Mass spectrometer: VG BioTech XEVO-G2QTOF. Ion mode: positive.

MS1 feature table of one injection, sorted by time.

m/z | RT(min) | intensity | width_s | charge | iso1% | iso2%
156.966 | 4.00 | 1.8e2 | 3 | - | - | -
353.087 | 4.00 | 1.5e2 | 3 | - | - | -
599.189 | 4.00 | 1.2e2 | 4 | - | - | -
155.103 | 4.00 | 2.6e2 | 4 | - | - | -
143.039 | 4.00 | 1.5e2 | 7 | - | - | -
157.085 | 4.00 | 1.2e2 | 4 | - | - | -
112.017 | 4.03 | 2.6e2 | 6 | - | - | -
583.159 | 4.03 | 1.4e2 | 3 | - | - | -
111.080 | 4.03 | 1.4e2 | 11 | - | - | -
153.126 | 4.03 | 1.3e2 | 4 | - | - | -
857.353 | 4.03 | 1.1e2 | 3 | - | - | -
202.954 | 4.04 | 2.1e2 | 3 | - | - | -
836.290 | 4.04 | 1.8e2 | 4 | - | - | -
130.007 | 4.04 | 3.1e2 | 5 | - | - | -
147.044 | 4.04 | 2.7e2 | 4 | - | - | -
199.985 | 4.04 | 2.1e2 | 5 | - | - | -
206.085 | 4.04 | 1.6e2 | 2 | - | - | -
148.061 | 4.04 | 1.1e2 | 15 | - | - | -
167.106 | 4.05 | 1.8e2 | 4 | - | - | -
96.961 | 4.05 | 1.1e2 | 10 | - | - | -
141.959 | 4.05 | 2.4e2 | 2 | - | - | -
129.129 | 4.05 | 2.2e2 | 3 | - | - | -
583.223 | 4.05 | 2.1e2 | 1 | - | - | -
130.011 | 4.05 | 1.6e2 | 6 | - | - | -
179.108 | 4.05 | 1.4e2 | 3 | - | - | -
733.522 | 4.06 | 3.6e2 | 3 | 1 | 74 | -
916.902 | 4.06 | 3.0e2 | 5 | - | - | -
611.772 | 4.06 | 1.9e2 | 3 | - | - | -
611.936 | 4.06 | 3.1e2 | 2 | - | - | -
611.156 | 4.06 | 2.3e2 | 4 | - | - | -
184.976 | 4.06 | 1.4e2 | 6 | - | - | -
734.518 | 4.07 | 3.4e2 | 3 | - | - | -
503.068 | 4.07 | 2.2e2 | 3 | - | - | -
518.015 | 4.07 | 2.2e2 | 5 | - | - | -
476.189 | 4.09 | 2.2e2 | 4 | - | - | -
181.124 | 4.09 | 1.5e2 | 13 | - | - | -
156.967 | 4.09 | 1.3e2 | 6 | - | - | -
149.928 | 4.10 | 1.5e2 | 4 | - | - | -
317.030 | 4.10 | 1.1e2 | 5 | - | - | -
184.986 | 4.11 | 2.4e2 | 3 | - | - | -
950.122 | 4.12 | 2.7e2 | 3 | 1 | 65 | -
90.505 | 4.12 | 1.1e2 | 7 | - | - | -
171.991 | 4.14 | 1.5e2 | 7 | - | - | -
463.087 | 4.14 | 1.3e2 | 7 | - | - | -
481.088 | 4.14 | 1.1e2 | 7 | - | - | -
643.155 | 4.17 | 1.5e2 | 4 | - | - | -
184.981 | 4.17 | 1.2e2 | 5 | - | - | -
274.149 | 4.18 | 2.4e2 | 6 | - | - | -
153.126 | 4.18 | 1.8e2 | 5 | - | - | -
188.957 | 4.18 | 1.3e2 | 9 | - | - | -
821.298 | 4.18 | 1.2e2 | 5 | - | - | -
169.973 | 4.19 | 2.8e2 | 6 | - | - | -
613.200 | 4.20 | 2.7e2 | 3 | - | - | -
199.990 | 4.20 | 2.4e2 | 2 | - | - | -
596.174 | 4.20 | 2.0e2 | 6 | - | - | -
822.292 | 4.20 | 1.5e2 | 4 | - | - | -
154.991 | 4.21 | 2.7e2 | 8 | - | - | -
169.981 | 4.22 | 1.8e2 | 4 | - | - | -
128.948 | 4.22 | 2.6e2 | 11 | - | - | -
153.127 | 4.22 | 2.0e2 | 4 | - | - | -
113.961 | 4.22 | 1.2e2 | 4 | - | - | -
202.954 | 4.22 | 1.1e2 | 6 | - | - | -
582.214 | 4.22 | 1.1e2 | 8 | - | - | -
837.263 | 4.23 | 1.8e2 | 3 | - | - | -
149.927 | 4.23 | 1.1e2 | 13 | - | - | -
414.232 | 4.24 | 2.6e2 | 2 | - | - | -
837.283 | 4.24 | 2.6e2 | 3 | - | - | -
565.212 | 4.24 | 2.0e2 | 3 | - | - | -
141.962 | 4.24 | 1.3e2 | 5 | - | - | -
111.521 | 4.24 | 1.1e2 | 9 | - | - | -
163.033 | 4.24 | 1.1e2 | 2 | - | - | -
171.993 | 4.25 | 3.4e2 | 4 | - | - | -
112.018 | 4.25 | 3.4e2 | 2 | - | - | -
317.063 | 4.26 | 1.6e2 | 2 | - | - | -
916.252 | 4.26 | 1.1e2 | 9 | - | - | -
143.038 | 4.27 | 1.4e2 | 4 | - | - | -
527.184 | 4.27 | 1.3e2 | 3 | - | - | -
405.132 | 4.27 | 1.9e2 | 5 | - | - | -
109.102 | 4.30 | 2.8e2 | 6 | - | - | -
149.931 | 4.30 | 2.3e2 | 7 | - | - | -
157.996 | 4.30 | 1.6e2 | 6 | - | - | -
151.111 | 4.30 | 1.5e2 | 6 | - | - | -
197.078 | 4.30 | 1.5e2 | 5 | - | - | -
111.985 | 4.30 | 1.4e2 | 6 | - | - | -
190.955 | 4.30 | 1.3e2 | 6 | - | - | -
483.192 | 4.32 | 2.0e2 | 5 | - | - | -
765.130 | 4.32 | 1.3e2 | 5 | - | - | -
580.193 | 4.32 | 1.3e2 | 3 | - | - | -
637.161 | 4.34 | 2.2e2 | 2 | - | - | -
169.974 | 4.34 | 3.0e2 | 6 | - | - | -
141.088 | 4.34 | 2.8e2 | 5 | - | - | -
113.965 | 4.34 | 1.2e2 | 3 | - | - | -
156.965 | 4.35 | 1.8e2 | 5 | - | - | -
237.143 | 4.35 | 1.2e2 | 4 | - | - | -
139.114 | 4.36 | 1.5e2 | 9 | - | - | -
355.107 | 4.36 | 1.3e2 | 4 | - | - | -
137.096 | 4.37 | 3.2e2 | 4 | - | - | -
182.988 | 4.37 | 2.1e2 | 3 | - | - | -
89.506 | 4.37 | 2.0e2 | 7 | - | - | -
371.197 | 4.37 | 1.9e2 | 4 | - | - | -
